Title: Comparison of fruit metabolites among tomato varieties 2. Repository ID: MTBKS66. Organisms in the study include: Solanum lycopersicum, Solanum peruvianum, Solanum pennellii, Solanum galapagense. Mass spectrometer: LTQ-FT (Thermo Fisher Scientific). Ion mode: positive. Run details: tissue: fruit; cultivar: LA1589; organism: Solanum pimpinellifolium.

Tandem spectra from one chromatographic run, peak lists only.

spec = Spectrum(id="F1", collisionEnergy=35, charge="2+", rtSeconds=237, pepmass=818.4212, m_z=[308.2478, 441.9286, 472.3563, 571.4260, 642.3344, 666.1011, 679.9806, 687.9559, 722.5596, 736.3204, 736.9666, 744.4684, 778.0179, 786.5894, 800.6765, 801.4659, 808.3943, 994.3995, 995.4865, 1065.4872, 1066.5566, 1136.5093, 1164.5350, 1165.6471, 1221.4365, 1222.5103, 1358.5402, 1359.6118], I=[5, 4, 8, 7, 4, 17, 56, 6, 14, 44, 17, 13, 54, 100, 7, 17, 6, 10, 4, 19, 7, 4, 43, 15, 12, 8, 8, 3])

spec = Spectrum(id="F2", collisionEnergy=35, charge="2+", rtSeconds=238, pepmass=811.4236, m_z=[666.4940, 680.3766, 681.4582, 722.9692, 728.1521, 736.9147, 737.9055, 788.5433, 793.7145, 1065.3605, 1066.4160, 1164.4714, 1165.5468, 1166.4224, 1221.5977, 1222.5914], I=[15, 53, 4, 15, 6, 100, 6, 19, 7, 3, 7, 9, 14, 6, 4, 7])

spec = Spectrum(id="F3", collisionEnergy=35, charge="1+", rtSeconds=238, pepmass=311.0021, m_z=[176.1367, 178.0403, 202.1008, 202.9816, 204.0761, 205.0149, 209.0414, 210.0704, 211.0454, 244.0614, 245.0419, 246.1241, 247.0479, 248.1635, 268.0036, 269.0552, 282.2253, 283.0567], I=[3, 4, 4, 7, 8, 13, 6, 6, 3, 3, 28, 14, 58, 9, 15, 37, 16, 100])

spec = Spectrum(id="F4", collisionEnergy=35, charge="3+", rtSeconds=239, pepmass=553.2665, m_z=[425.9070, 451.3838, 457.2584, 466.3149, 473.5990, 481.3213, 490.0917, 529.4772, 531.7285, 532.5197, 533.5799, 538.2713, 539.0195, 541.3904, 542.0630, 575.4450, 622.4432, 630.9402, 631.8559, 632.4714, 639.0530, 676.5835, 681.6170, 690.5201, 691.3177, 732.7885, 733.4128, 747.0324], I=[25, 11, 13, 11, 8, 14, 16, 14, 9, 10, 17, 16, 9, 11, 32, 32, 16, 8, 27, 21, 8, 37, 11, 100, 18, 17, 14, 16])

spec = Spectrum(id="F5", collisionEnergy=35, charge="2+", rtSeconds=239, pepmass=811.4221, m_z=[666.6737, 680.2620, 681.0104, 722.9942, 736.7767, 737.5729, 788.2681, 788.9860, 793.6190, 802.0599, 995.4055, 1065.3231, 1066.5341, 1164.6384, 1165.5288, 1166.5630, 1221.6947, 1222.5466, 1223.5477], I=[11, 49, 16, 14, 100, 34, 17, 11, 10, 6, 4, 4, 10, 12, 17, 7, 3, 9, 3])

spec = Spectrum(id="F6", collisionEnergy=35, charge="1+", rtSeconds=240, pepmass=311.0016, m_z=[175.9157, 178.1011, 201.9972, 203.0376, 204.0126, 204.9623, 209.1476, 210.1161, 211.0538, 245.0401, 246.0958, 247.0689, 248.1494, 267.9442, 268.9420, 281.9684, 282.9960], I=[3, 3, 3, 6, 8, 13, 6, 4, 3, 26, 11, 57, 9, 15, 40, 10, 100])

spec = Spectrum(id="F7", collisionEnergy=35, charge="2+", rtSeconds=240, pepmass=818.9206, m_z=[472.2521, 571.2767, 642.3505, 665.9899, 680.0385, 681.0009, 687.9278, 722.6809, 736.5477, 744.2885, 745.0822, 764.2416, 777.8543, 778.5695, 786.5667, 787.4821, 800.8651, 801.6049, 809.4233, 994.3964, 1065.4619, 1066.5352, 1164.5062, 1165.5480, 1166.5784, 1221.4889, 1222.5466, 1358.6735], I=[7, 5, 6, 14, 47, 8, 8, 18, 80, 7, 6, 6, 40, 18, 100, 24, 10, 15, 7, 10, 14, 8, 40, 19, 7, 12, 11, 9])

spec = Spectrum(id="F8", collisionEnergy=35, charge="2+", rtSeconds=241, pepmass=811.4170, m_z=[666.1870, 666.9941, 680.4160, 681.4241, 723.0992, 728.0826, 736.9556, 737.9788, 788.2696, 788.9002, 793.7414, 802.2502, 1065.3215, 1066.3733, 1067.4570, 1164.5228, 1165.4913, 1166.5015, 1222.4541, 1223.4617], I=[12, 3, 51, 3, 11, 6, 100, 6, 18, 6, 7, 4, 5, 6, 3, 6, 16, 4, 7, 3])

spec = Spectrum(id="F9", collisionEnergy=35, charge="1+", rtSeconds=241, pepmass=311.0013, m_z=[178.0898, 202.1067, 203.1092, 204.0836, 205.0842, 209.0575, 210.0756, 212.1128, 245.0597, 246.1581, 247.0467, 248.0450, 267.9242, 268.9185, 281.9252, 282.9736], I=[4, 4, 6, 7, 13, 5, 5, 4, 33, 14, 57, 7, 13, 40, 8, 100])

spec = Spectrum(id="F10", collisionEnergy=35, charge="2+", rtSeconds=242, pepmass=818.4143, m_z=[442.0376, 472.2437, 571.2431, 642.3298, 666.0287, 680.0121, 688.0328, 722.6358, 736.5529, 744.2512, 745.0164, 764.1384, 777.9785, 786.5712, 800.7386, 801.5451, 808.3726, 994.3963, 995.5205, 1065.4198, 1066.4436, 1136.6167, 1164.4968, 1165.5236, 1221.4033, 1222.5254, 1358.5682, 1359.5719], I=[4, 6, 5, 5, 14, 49, 5, 10, 67, 11, 5, 5, 50, 100, 5, 9, 6, 10, 4, 19, 6, 4, 34, 16, 11, 6, 6, 4])

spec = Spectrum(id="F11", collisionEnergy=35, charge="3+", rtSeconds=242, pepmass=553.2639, m_z=[425.9313, 451.5972, 456.8549, 457.5247, 460.6681, 466.4857, 481.2793, 527.7781, 532.2283, 533.6147, 538.1773, 541.9439, 575.4607, 621.9563, 623.1305, 630.7940, 631.7525, 632.5569, 676.5209, 677.5774, 681.6162, 682.3332, 690.2502, 690.9521, 701.6566, 733.1013, 747.0498, 821.7254], I=[21, 23, 13, 20, 12, 14, 20, 12, 24, 37, 19, 47, 46, 33, 16, 15, 47, 42, 45, 14, 24, 19, 100, 75, 29, 46, 21, 17])

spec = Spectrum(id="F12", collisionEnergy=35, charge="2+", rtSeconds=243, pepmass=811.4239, m_z=[666.2308, 667.0247, 679.8109, 680.4693, 722.7571, 723.4750, 728.1085, 736.7419, 737.4814, 788.2710, 788.9545, 793.2957, 793.9360, 802.1054, 995.5161, 1065.4790, 1066.4147, 1164.5090, 1165.5601, 1166.4709, 1221.5392, 1222.4651], I=[12, 4, 14, 48, 13, 5, 7, 100, 26, 16, 6, 7, 7, 5, 3, 4, 7, 8, 17, 6, 4, 7])

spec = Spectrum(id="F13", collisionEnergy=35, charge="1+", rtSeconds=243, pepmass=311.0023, m_z=[177.0472, 203.0119, 204.0510, 205.0190, 209.1756, 210.0852, 212.0905, 245.0668, 246.1060, 247.0663, 248.0540, 267.9243, 269.0271, 282.0170, 283.0840], I=[3, 6, 6, 13, 6, 6, 4, 25, 10, 52, 8, 12, 33, 10, 100])

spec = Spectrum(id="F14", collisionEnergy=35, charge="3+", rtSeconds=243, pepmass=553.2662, m_z=[425.9214, 451.4506, 457.0933, 460.7529, 473.8900, 481.4688, 489.9822, 504.7217, 527.8607, 529.4109, 532.2842, 533.5551, 536.1736, 538.4149, 541.7579, 547.4091, 575.5380, 621.7333, 622.4769, 630.5267, 632.0424, 676.5214, 681.7086, 682.7065, 690.5298, 701.5490, 702.3817, 733.2233], I=[15, 13, 11, 15, 11, 12, 10, 13, 10, 11, 18, 26, 10, 19, 28, 14, 39, 17, 18, 11, 66, 33, 16, 11, 100, 21, 13, 29])

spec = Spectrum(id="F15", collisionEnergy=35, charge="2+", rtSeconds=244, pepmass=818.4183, m_z=[442.0314, 472.2690, 571.1838, 642.2049, 665.9337, 680.0067, 688.1005, 722.5530, 727.5789, 730.0718, 736.5117, 744.1693, 744.8866, 764.1127, 777.9543, 786.5623, 800.7812, 801.4496, 808.3396, 994.4636, 1065.4274, 1066.3771, 1136.4795, 1164.4683, 1165.5789, 1221.4852, 1222.5657, 1358.7042], I=[5, 5, 4, 4, 17, 47, 9, 12, 5, 4, 67, 9, 6, 4, 42, 100, 8, 14, 4, 10, 13, 5, 4, 33, 16, 8, 5, 6])

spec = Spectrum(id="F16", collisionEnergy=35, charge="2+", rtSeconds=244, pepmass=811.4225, m_z=[665.7945, 666.4547, 679.7585, 680.4617, 681.3637, 722.9633, 728.1497, 736.7958, 737.4564, 788.3115, 788.9299, 793.7017, 794.6653, 995.4879, 1065.3573, 1066.4691, 1164.6606, 1165.5490, 1166.5623, 1222.4348, 1223.5104], I=[3, 14, 13, 50, 5, 16, 5, 100, 34, 17, 7, 10, 3, 4, 4, 8, 9, 18, 8, 8, 4])

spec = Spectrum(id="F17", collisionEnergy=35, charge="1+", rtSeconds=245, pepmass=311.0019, m_z=[177.0951, 178.0603, 202.9734, 203.9124, 205.0109, 209.0562, 210.1843, 212.1104, 244.0924, 245.0822, 246.1890, 247.0889, 248.1752, 267.9511, 269.0175, 282.1316, 282.9957], I=[4, 4, 8, 7, 14, 6, 7, 3, 3, 30, 10, 60, 9, 13, 28, 11, 100])

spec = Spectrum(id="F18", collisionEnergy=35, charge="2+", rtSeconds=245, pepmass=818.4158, m_z=[442.0408, 472.1913, 571.2835, 642.3091, 665.9399, 679.9848, 687.7491, 688.3808, 722.3673, 723.0000, 736.4479, 744.2607, 744.9219, 777.9398, 786.5787, 800.7098, 801.4046, 808.4271, 994.4357, 995.4919, 1065.3818, 1066.4905, 1136.4756, 1164.5365, 1165.5591, 1221.4937, 1222.5801, 1358.5793], I=[4, 8, 5, 5, 19, 69, 4, 4, 10, 6, 70, 10, 8, 53, 100, 10, 15, 5, 11, 5, 16, 6, 6, 49, 15, 18, 8, 9])

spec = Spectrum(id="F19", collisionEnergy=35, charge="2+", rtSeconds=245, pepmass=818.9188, m_z=[472.2670, 642.5880, 666.1165, 679.8624, 680.5994, 722.4326, 723.1266, 727.9032, 736.3048, 737.0002, 744.5654, 777.8226, 778.5858, 786.3516, 786.9602, 787.5640, 801.1479, 808.4246, 809.4534, 994.4739, 1065.5007, 1066.5297, 1164.6362, 1165.5447, 1166.5630, 1221.5941, 1222.6044, 1359.8634], I=[13, 9, 14, 40, 29, 11, 9, 11, 75, 48, 17, 56, 24, 100, 48, 11, 32, 7, 10, 15, 18, 12, 48, 22, 9, 22, 8, 7])

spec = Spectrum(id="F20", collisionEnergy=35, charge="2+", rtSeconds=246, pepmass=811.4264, m_z=[666.1759, 666.9676, 680.2530, 681.0031, 722.8139, 723.5958, 728.1755, 736.7599, 737.5854, 788.5345, 789.5140, 793.7107, 995.4453, 1065.6028, 1066.5156, 1164.6509, 1165.5435, 1166.5454, 1221.8103, 1222.6023], I=[13, 5, 57, 16, 13, 7, 6, 100, 38, 29, 4, 11, 4, 5, 8, 9, 20, 6, 5, 7])

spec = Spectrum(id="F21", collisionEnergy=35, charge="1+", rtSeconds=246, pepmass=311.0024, m_z=[177.1488, 202.1008, 203.1330, 204.0433, 205.1019, 209.1010, 210.0707, 245.0353, 246.0541, 247.0393, 248.0101, 267.9407, 269.0169, 282.0183, 283.0015], I=[3, 4, 5, 5, 12, 5, 7, 23, 9, 54, 9, 11, 34, 8, 100])

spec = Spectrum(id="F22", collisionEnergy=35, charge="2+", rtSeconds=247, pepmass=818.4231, m_z=[472.2944, 571.3476, 642.4235, 665.9561, 679.9958, 687.8837, 722.3537, 723.0529, 727.7657, 736.2259, 736.8573, 744.2621, 744.9257, 764.3030, 777.8333, 778.5461, 786.5689, 795.8861, 800.9794, 994.3762, 1065.3987, 1066.4341, 1164.4459, 1165.5498, 1221.5441, 1222.6016, 1358.5997, 1359.5970], I=[9, 6, 3, 15, 50, 10, 5, 4, 8, 39, 23, 10, 5, 4, 45, 7, 100, 4, 17, 7, 15, 4, 39, 18, 14, 8, 8, 3])

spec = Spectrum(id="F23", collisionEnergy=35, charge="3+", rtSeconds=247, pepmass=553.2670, m_z=[425.9684, 451.4400, 457.1935, 460.8107, 481.3589, 519.1818, 527.9841, 529.1714, 529.8383, 532.5206, 533.6564, 538.2758, 542.0062, 547.5340, 575.5119, 583.3814, 621.9457, 631.7651, 632.4752, 676.5622, 681.6472, 682.5014, 690.2878, 691.0598, 701.5074, 724.8574, 733.1448, 747.4903], I=[27, 27, 33, 22, 24, 15, 22, 15, 15, 30, 44, 17, 80, 24, 56, 15, 30, 65, 44, 39, 20, 15, 98, 100, 47, 23, 39, 15])

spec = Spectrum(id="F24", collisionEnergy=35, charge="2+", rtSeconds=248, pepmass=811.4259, m_z=[666.2111, 667.0283, 679.8065, 680.4749, 722.7726, 723.3815, 736.3355, 737.0322, 788.3242, 789.0125, 793.5874, 802.0941, 995.4167, 1065.4564, 1066.4512, 1164.5487, 1165.5295, 1166.6206, 1222.5884], I=[10, 5, 9, 44, 11, 3, 10, 100, 15, 6, 8, 4, 3, 4, 6, 7, 16, 5, 8])

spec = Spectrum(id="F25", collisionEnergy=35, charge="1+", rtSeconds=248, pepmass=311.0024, m_z=[176.9731, 178.0257, 201.9313, 202.9755, 204.0173, 205.0569, 209.0921, 210.1660, 244.2283, 245.0417, 246.1797, 247.0737, 248.1174, 267.9402, 268.9359, 282.9071], I=[3, 4, 3, 7, 7, 11, 6, 5, 3, 28, 11, 49, 8, 9, 29, 100])

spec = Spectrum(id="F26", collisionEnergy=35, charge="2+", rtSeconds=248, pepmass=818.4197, m_z=[439.9639, 441.9534, 455.2290, 472.2690, 571.3008, 666.0292, 679.7755, 680.4035, 687.6840, 722.3665, 722.9749, 727.9400, 736.4756, 744.5792, 777.8655, 778.4792, 786.6040, 801.0448, 808.4457, 994.3232, 1065.5016, 1066.4454, 1164.5228, 1165.6079, 1221.4652, 1222.5841, 1358.5897, 1359.7537], I=[7, 4, 4, 9, 4, 17, 31, 20, 7, 10, 5, 7, 60, 10, 39, 10, 100, 20, 4, 12, 17, 6, 45, 15, 13, 6, 9, 4])

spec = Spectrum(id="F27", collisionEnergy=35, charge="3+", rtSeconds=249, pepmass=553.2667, m_z=[425.9001, 451.3987, 457.0533, 460.7575, 466.3150, 473.8752, 481.1504, 529.2793, 532.0917, 532.9732, 533.7894, 538.8663, 541.5475, 542.1642, 547.3751, 575.5029, 621.9841, 630.6409, 632.0583, 633.0611, 676.3256, 677.0025, 681.6129, 690.5325, 691.5314, 701.6002, 733.0745, 747.0632], I=[22, 8, 18, 11, 9, 9, 11, 8, 13, 11, 17, 9, 20, 26, 18, 33, 26, 13, 51, 10, 18, 19, 10, 100, 16, 22, 22, 19])

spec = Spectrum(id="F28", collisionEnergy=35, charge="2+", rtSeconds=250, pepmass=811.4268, m_z=[308.3049, 666.4515, 680.2323, 681.0739, 722.7186, 723.5154, 736.7857, 737.4605, 788.4751, 793.3377, 794.0986, 995.4570, 1065.4811, 1066.5269, 1164.5635, 1165.5543, 1166.5288, 1222.5078, 1223.4811], I=[3, 15, 58, 17, 14, 5, 100, 35, 26, 5, 8, 3, 6, 6, 9, 18, 7, 7, 5])

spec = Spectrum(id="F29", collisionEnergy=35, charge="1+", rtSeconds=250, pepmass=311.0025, m_z=[177.1121, 178.0327, 202.0065, 203.1045, 203.9947, 205.0094, 209.0858, 210.1501, 211.1497, 212.1969, 245.1555, 246.1655, 247.0327, 248.1384, 267.9834, 268.9805, 282.2286, 283.0347], I=[4, 4, 5, 7, 8, 16, 6, 8, 3, 3, 31, 16, 62, 13, 13, 44, 15, 100])

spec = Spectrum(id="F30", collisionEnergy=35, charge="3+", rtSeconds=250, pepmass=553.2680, m_z=[425.9438, 451.4471, 457.0692, 466.3368, 489.5502, 519.7576, 527.8507, 532.0742, 533.0582, 533.8996, 538.4638, 541.9234, 547.4785, 575.4416, 621.9309, 630.4445, 631.9699, 633.0163, 667.9780, 676.5412, 682.1207, 690.5173, 691.4112, 701.5658, 733.1296, 746.8250, 747.4556, 821.1260], I=[18, 16, 21, 12, 19, 12, 18, 24, 11, 16, 19, 41, 22, 33, 23, 11, 57, 14, 12, 30, 16, 100, 22, 23, 29, 13, 14, 11])

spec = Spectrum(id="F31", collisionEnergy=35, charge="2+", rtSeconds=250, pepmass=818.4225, m_z=[442.1157, 472.2060, 571.2880, 665.7700, 666.4594, 680.0135, 687.7117, 722.2921, 722.9593, 727.7079, 736.3073, 736.9266, 744.2701, 764.1751, 777.8218, 778.4501, 786.5655, 800.7527, 801.3925, 994.3887, 995.4722, 1065.4041, 1066.5165, 1164.5688, 1165.5640, 1221.3997, 1222.4767, 1358.5219], I=[5, 8, 6, 11, 7, 48, 5, 7, 6, 5, 43, 27, 8, 5, 40, 11, 100, 8, 14, 9, 5, 19, 10, 42, 17, 15, 6, 6])

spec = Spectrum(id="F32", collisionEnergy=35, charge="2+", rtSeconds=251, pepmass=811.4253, m_z=[666.2198, 666.8906, 680.3589, 722.7993, 723.6198, 728.3881, 736.7705, 737.4944, 788.5950, 793.2889, 794.0480, 1065.4542, 1066.5127, 1164.6963, 1165.5483, 1166.5583, 1221.5647, 1222.4663, 1223.4098], I=[13, 4, 58, 14, 3, 3, 100, 35, 15, 6, 6, 4, 8, 11, 17, 5, 3, 8, 3])

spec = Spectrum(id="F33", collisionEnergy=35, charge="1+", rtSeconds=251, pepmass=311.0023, m_z=[177.0742, 178.0173, 201.9742, 202.9713, 204.0519, 204.9720, 209.1173, 210.1341, 212.1220, 244.1825, 245.0702, 246.1471, 247.0786, 248.1750, 267.9803, 268.9211, 282.1620, 283.0324], I=[4, 4, 6, 8, 7, 15, 7, 7, 4, 3, 31, 12, 59, 8, 16, 44, 11, 100])

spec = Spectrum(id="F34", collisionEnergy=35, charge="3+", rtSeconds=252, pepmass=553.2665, m_z=[425.7167, 451.3638, 457.0917, 460.6884, 468.0728, 473.8925, 481.3980, 489.5508, 529.4268, 532.2596, 533.3999, 538.2706, 539.0450, 541.7102, 542.4031, 575.4693, 622.0020, 630.5314, 631.7766, 632.5585, 676.5040, 677.5397, 681.5967, 690.5641, 691.4808, 701.5971, 733.0911, 747.0743], I=[14, 20, 17, 13, 13, 11, 15, 13, 14, 20, 17, 13, 13, 31, 11, 36, 24, 11, 35, 31, 38, 12, 11, 100, 11, 16, 25, 18])

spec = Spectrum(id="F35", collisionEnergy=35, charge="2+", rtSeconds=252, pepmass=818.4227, m_z=[439.9818, 472.2833, 571.3531, 642.3810, 666.0846, 680.0343, 687.6159, 722.5813, 727.7214, 736.3054, 736.9908, 744.3060, 745.0278, 777.7792, 778.4081, 786.5363, 795.6954, 800.9836, 801.9850, 808.3232, 994.3907, 1065.4199, 1066.4924, 1164.4857, 1165.5789, 1221.5150, 1222.5876, 1358.5558], I=[4, 9, 6, 5, 15, 57, 6, 9, 6, 51, 18, 12, 5, 30, 13, 100, 4, 9, 4, 6, 10, 21, 8, 44, 15, 14, 6, 9])

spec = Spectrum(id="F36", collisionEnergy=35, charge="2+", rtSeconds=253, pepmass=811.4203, m_z=[666.3622, 679.9044, 680.5834, 681.3870, 722.9550, 728.2253, 736.9114, 737.9445, 788.5547, 793.7033, 802.1830, 1066.4867, 1164.5609, 1165.5427, 1166.5225, 1222.5352], I=[11, 12, 38, 4, 9, 6, 100, 4, 14, 8, 4, 7, 7, 12, 5, 6])

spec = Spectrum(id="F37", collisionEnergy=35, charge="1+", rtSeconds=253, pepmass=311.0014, m_z=[178.0276, 203.0257, 203.9927, 205.0445, 209.0352, 210.0624, 211.1009, 245.0685, 246.0335, 247.0659, 248.0748, 267.9651, 268.9764, 281.9909, 283.0872], I=[4, 4, 9, 14, 4, 7, 4, 29, 12, 52, 7, 12, 41, 10, 100])

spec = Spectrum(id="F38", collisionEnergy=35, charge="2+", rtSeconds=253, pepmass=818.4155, m_z=[442.0825, 472.2449, 571.2631, 642.3753, 665.8493, 666.4520, 680.0018, 687.7208, 722.3030, 727.8204, 736.2486, 736.9568, 744.4689, 777.9009, 778.5338, 786.5679, 800.8265, 808.4105, 994.4502, 1065.4000, 1066.4893, 1136.5251, 1164.4700, 1165.5206, 1221.5553, 1222.6477, 1358.5114, 1359.6979], I=[5, 7, 7, 7, 19, 5, 52, 8, 5, 7, 46, 28, 10, 49, 11, 100, 12, 6, 9, 14, 8, 5, 36, 20, 14, 8, 9, 5])

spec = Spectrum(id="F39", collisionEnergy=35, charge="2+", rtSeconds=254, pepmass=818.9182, m_z=[472.2074, 642.2638, 666.0317, 680.0805, 680.8589, 688.1069, 722.5346, 727.6217, 736.5519, 737.3599, 744.5190, 777.5478, 778.1501, 786.3760, 787.0911, 801.0988, 801.9454, 994.4214, 995.4905, 1065.4736, 1066.4663, 1164.5032, 1165.5032, 1166.5951, 1221.4901, 1222.5664, 1358.4580, 1359.4949], I=[10, 9, 18, 60, 8, 10, 14, 8, 100, 11, 21, 12, 62, 82, 74, 19, 15, 10, 7, 24, 9, 53, 28, 10, 14, 15, 7, 7])

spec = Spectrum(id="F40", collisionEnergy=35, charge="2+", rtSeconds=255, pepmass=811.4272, m_z=[665.9496, 666.5851, 679.9828, 680.5858, 681.5002, 722.8489, 723.6589, 728.0898, 728.7320, 736.7820, 737.4991, 788.4626, 793.6158, 794.5919, 802.0640, 995.5753, 1065.3965, 1066.4257, 1164.4904, 1165.4917, 1166.5303, 1221.5854, 1222.5437], I=[5, 13, 21, 42, 4, 15, 5, 5, 3, 100, 35, 24, 12, 5, 6, 5, 5, 9, 9, 22, 4, 3, 8])

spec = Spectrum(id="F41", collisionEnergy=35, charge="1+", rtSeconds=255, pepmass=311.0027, m_z=[178.0751, 202.0977, 203.0182, 204.0205, 205.0644, 209.0606, 210.0683, 211.1849, 212.1089, 245.0386, 246.1778, 247.0519, 248.0148, 268.0090, 268.9761, 282.0712, 283.0053], I=[3, 4, 7, 7, 15, 6, 6, 3, 3, 31, 11, 59, 9, 11, 34, 12, 100])

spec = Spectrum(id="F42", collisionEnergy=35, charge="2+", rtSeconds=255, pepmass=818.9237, m_z=[472.2053, 642.2662, 666.2054, 680.0662, 681.1303, 688.0581, 722.5815, 727.8083, 736.5579, 737.5418, 744.5449, 777.4609, 778.1582, 779.0579, 786.6347, 787.5839, 801.0703, 801.8171, 808.4139, 809.4863, 994.4417, 1065.4344, 1066.4182, 1164.5243, 1165.5060, 1221.4458, 1222.5989, 1358.5535], I=[7, 4, 12, 45, 8, 7, 10, 4, 58, 4, 13, 7, 40, 5, 100, 6, 11, 6, 5, 5, 8, 17, 6, 30, 21, 12, 7, 7])

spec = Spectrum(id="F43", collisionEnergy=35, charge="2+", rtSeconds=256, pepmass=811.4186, m_z=[456.2947, 666.2139, 666.9896, 680.2213, 680.9238, 722.8366, 728.0666, 736.7575, 737.4879, 788.5436, 789.5131, 793.2830, 794.1262, 802.1423, 995.4796, 1065.5361, 1066.4579, 1164.5345, 1165.5697, 1166.5897, 1222.6233, 1223.7372], I=[3, 11, 4, 46, 15, 11, 5, 100, 32, 24, 4, 6, 5, 3, 3, 5, 8, 8, 20, 4, 5, 4])

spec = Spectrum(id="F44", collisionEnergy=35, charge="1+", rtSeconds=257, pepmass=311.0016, m_z=[177.1604, 178.1372, 202.0022, 203.0151, 203.9725, 205.0010, 209.0841, 210.1158, 211.1610, 244.1316, 245.0573, 246.0073, 247.0406, 248.1607, 267.9297, 268.9966, 282.1649, 283.0461], I=[5, 4, 4, 9, 7, 14, 5, 7, 4, 4, 27, 11, 66, 9, 13, 40, 14, 100])

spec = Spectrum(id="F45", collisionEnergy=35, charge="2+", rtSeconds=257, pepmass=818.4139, m_z=[441.9604, 472.2668, 571.3227, 642.3668, 666.1091, 679.1984, 680.0063, 687.9707, 722.2969, 722.9711, 736.3696, 736.9735, 744.3330, 745.0460, 777.9849, 786.5536, 801.1740, 808.3184, 994.4167, 1065.4177, 1066.5100, 1136.4810, 1164.4841, 1165.4832, 1221.5642, 1222.5819, 1358.5851, 1359.6145], I=[5, 8, 6, 5, 14, 4, 53, 10, 10, 6, 44, 23, 14, 4, 46, 100, 16, 4, 8, 21, 5, 4, 43, 17, 15, 6, 8, 4])

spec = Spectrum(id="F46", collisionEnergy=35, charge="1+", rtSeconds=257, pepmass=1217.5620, m_z=[932.2034, 1096.8705, 1125.6140, 1168.8027, 1199.9517], I=[19, 30, 100, 47, 28])

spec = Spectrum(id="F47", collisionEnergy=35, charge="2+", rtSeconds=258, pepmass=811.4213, m_z=[308.3447, 665.6996, 666.4686, 680.2401, 681.0351, 722.7783, 723.4409, 728.2200, 736.7237, 737.4338, 788.4903, 793.1867, 793.8847, 802.0620, 995.3653, 1065.7782, 1066.5895, 1164.5428, 1165.5598, 1166.5486, 1221.7837, 1222.6145], I=[3, 4, 15, 49, 19, 18, 5, 8, 100, 35, 23, 5, 9, 5, 6, 7, 7, 6, 17, 5, 7, 7])

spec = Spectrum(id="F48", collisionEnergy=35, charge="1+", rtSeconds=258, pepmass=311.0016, m_z=[176.9459, 177.9850, 201.9453, 202.9686, 204.0283, 205.0386, 209.1212, 210.2567, 212.1397, 245.0585, 246.1458, 247.0596, 248.1342, 267.9693, 268.9131, 282.1256, 282.9894], I=[4, 3, 4, 8, 8, 17, 6, 8, 4, 28, 13, 57, 10, 11, 29, 11, 100])

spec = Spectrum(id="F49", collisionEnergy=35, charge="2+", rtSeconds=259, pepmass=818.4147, m_z=[308.3813, 439.9872, 472.1842, 571.4353, 642.3661, 666.0510, 680.0679, 688.0318, 722.6419, 736.5193, 744.3391, 745.0319, 763.9360, 769.1511, 777.9818, 786.6282, 801.1689, 808.4749, 994.4218, 1065.5005, 1066.6763, 1136.5261, 1164.5155, 1165.5876, 1221.5217, 1222.4612, 1358.5956, 1359.4352], I=[4, 6, 6, 5, 6, 15, 52, 5, 11, 78, 10, 5, 5, 4, 61, 100, 11, 6, 10, 19, 4, 4, 38, 15, 14, 8, 10, 4])

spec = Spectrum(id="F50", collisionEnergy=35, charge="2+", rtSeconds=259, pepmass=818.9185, m_z=[455.3309, 472.2296, 665.7607, 666.4690, 679.7635, 680.4754, 688.1521, 722.4249, 723.0895, 736.5578, 737.4048, 744.5781, 777.7863, 778.5268, 786.5990, 787.4697, 800.8130, 801.4132, 808.3991, 994.4678, 1065.4307, 1066.4391, 1164.5046, 1165.5583, 1221.5579, 1222.4893, 1358.5408, 1359.5466], I=[5, 8, 11, 9, 27, 27, 5, 7, 6, 65, 8, 18, 31, 22, 100, 13, 7, 9, 6, 11, 17, 7, 33, 21, 11, 6, 6, 5])

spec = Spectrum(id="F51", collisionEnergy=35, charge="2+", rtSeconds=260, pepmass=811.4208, m_z=[666.2654, 666.9438, 680.2244, 680.9561, 722.5877, 723.2165, 728.0657, 736.8788, 737.8940, 788.4998, 793.4797, 794.2823, 995.4555, 1065.4138, 1066.5209, 1164.5859, 1165.5269, 1166.5599, 1222.5726], I=[9, 4, 43, 11, 4, 7, 5, 100, 4, 17, 7, 6, 4, 3, 8, 6, 15, 5, 7])
